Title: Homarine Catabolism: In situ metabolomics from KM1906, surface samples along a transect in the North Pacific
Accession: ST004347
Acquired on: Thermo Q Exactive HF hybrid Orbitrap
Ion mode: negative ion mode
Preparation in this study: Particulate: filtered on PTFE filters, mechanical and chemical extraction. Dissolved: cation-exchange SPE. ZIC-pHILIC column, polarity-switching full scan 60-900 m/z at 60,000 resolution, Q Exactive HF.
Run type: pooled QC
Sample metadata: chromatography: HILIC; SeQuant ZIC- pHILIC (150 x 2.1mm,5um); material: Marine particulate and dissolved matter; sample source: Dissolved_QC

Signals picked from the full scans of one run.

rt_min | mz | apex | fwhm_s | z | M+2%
0.09 | 61.987 | 4.6e7 | 3 | - | -
0.09 | 85.999 | 3.3e7 | 3 | - | -
0.09 | 82.029 | 4.4e5 | 4 | - | -
0.09 | 145.051 | 4.0e5 | 8 | - | -
0.09 | 63.991 | 3.4e5 | 5 | - | -
0.10 | 88.039 | 4.5e6 | 3 | - | -
0.10 | 116.928 | 2.1e6 | 5 | - | -
0.10 | 80.964 | 1.3e6 | 11 | - | -
0.10 | 85.028 | 1.2e6 | 4 | - | -
0.12 | 162.960 | 7.9e5 | 5 | - | -
0.12 | 188.939 | 5.5e5 | 5 | - | -
0.12 | 122.967 | 3.7e5 | 8 | - | -
0.12 | 400.868 | 3.4e5 | 3 | - | -
0.20 | 211.912 | 5.6e5 | 7 | - | -
0.21 | 61.017 | 7.3e5 | 12 | - | -
0.23 | 75.008 | 5.7e5 | 514 | - | -
0.35 | 116.928 | 7.3e5 | 55 | - | -
0.40 | 61.001 | 3.5e5 | 13 | - | -
0.43 | 214.081 | 4.8e5 | 22 | - | -
0.45 | 76.969 | 7.7e5 | 16 | - | -
0.46 | 106.040 | 2.5e6 | 4 | - | -
0.46 | 109.040 | 5.0e5 | 6 | - | -
0.46 | 107.035 | 4.9e5 | 6 | - | -
0.72 | 61.017 | 5.0e5 | 7 | 1 | -
0.72 | 211.912 | 3.5e5 | 7 | - | -
0.73 | 61.018 | 5.1e5 | 7 | 1 | -
0.73 | 107.035 | 4.0e5 | 4 | - | -
0.86 | 106.040 | 2.8e6 | 4 | 1 | -
0.86 | 83.024 | 1.1e6 | 5 | - | -
0.86 | 109.040 | 6.3e5 | 4 | - | -
0.86 | 107.035 | 6.0e5 | 4 | - | -
0.86 | 91.029 | 4.3e5 | 4 | - | -
0.86 | 82.040 | 3.8e5 | 5 | - | -
0.95 | 61.987 | 2.3e6 | 41 | - | -
0.97 | 214.081 | 4.3e5 | 12 | - | -
1.03 | 80.964 | 6.5e5 | 25 | - | -
1.09 | 61.017 | 4.2e5 | 4 | - | -
1.11 | 106.040 | 2.3e6 | 4 | - | -
1.11 | 109.040 | 4.8e5 | 5 | - | -
1.11 | 107.035 | 4.4e5 | 6 | - | -
